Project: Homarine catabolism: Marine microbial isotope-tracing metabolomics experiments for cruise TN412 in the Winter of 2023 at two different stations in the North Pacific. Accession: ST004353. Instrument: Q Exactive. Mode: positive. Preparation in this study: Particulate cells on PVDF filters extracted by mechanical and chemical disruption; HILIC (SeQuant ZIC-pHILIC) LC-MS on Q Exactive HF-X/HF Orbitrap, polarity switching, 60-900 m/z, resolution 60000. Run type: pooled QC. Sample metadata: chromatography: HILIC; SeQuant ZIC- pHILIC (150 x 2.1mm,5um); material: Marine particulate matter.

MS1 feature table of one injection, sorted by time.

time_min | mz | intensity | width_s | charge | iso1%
0.04 | 85.029 | 2.3e5 | 4 | - | -
0.04 | 135.117 | 1.8e5 | 5 | - | -
0.04 | 93.070 | 1.7e5 | 6 | - | -
0.04 | 136.022 | 1.7e5 | 11 | - | -
0.04 | 105.070 | 1.6e5 | 5 | - | -
0.04 | 111.044 | 1.6e5 | 5 | - | -
0.04 | 123.117 | 1.4e5 | 5 | - | -
0.04 | 145.122 | 1.3e5 | 6 | - | -
0.04 | 285.279 | 1.2e5 | 4 | - | -
0.04 | 297.083 | 1.2e5 | 5 | - | -
0.04 | 208.043 | 8.3e4 | 5 | - | -
0.04 | 153.091 | 7.8e4 | 5 | - | -
0.04 | 149.045 | 7.8e4 | 5 | - | -
0.04 | 129.128 | 7.5e4 | 5 | - | -
0.04 | 69.034 | 6.3e4 | 5 | - | -
0.04 | 149.060 | 5.6e4 | 5 | - | -
0.04 | 159.011 | 5.6e4 | 5 | - | -
0.04 | 137.096 | 5.4e4 | 5 | - | -
0.04 | 133.068 | 4.2e4 | 4 | - | -
0.04 | 235.170 | 3.9e4 | 5 | - | -
0.04 | 221.154 | 3.4e4 | 5 | - | -
0.04 | 147.081 | 3.0e4 | 5 | - | -
0.04 | 125.133 | 2.5e4 | 4 | - | -
0.06 | 257.248 | 2.4e5 | 5 | - | -
0.06 | 371.101 | 2.3e5 | 5 | 1 | 34
0.06 | 123.044 | 2.2e5 | 5 | - | -
0.06 | 117.091 | 2.0e5 | 5 | - | -
0.06 | 73.029 | 1.7e5 | 5 | - | -
0.06 | 103.076 | 1.5e5 | 5 | - | -
0.06 | 170.027 | 1.5e5 | 6 | - | -
0.06 | 153.055 | 1.5e5 | 5 | - | -
0.06 | 75.027 | 1.3e5 | 5 | - | -
0.06 | 137.060 | 1.3e5 | 5 | - | -
0.06 | 60.053 | 1.2e5 | 4 | - | -
0.06 | 103.039 | 1.2e5 | 5 | - | -
0.06 | 81.034 | 1.2e5 | 5 | - | -
0.06 | 119.086 | 1.1e5 | 6 | - | -
0.06 | 115.112 | 1.1e5 | 5 | - | -
0.06 | 153.127 | 1.1e5 | 5 | - | -
0.06 | 111.117 | 1.1e5 | 6 | - | -
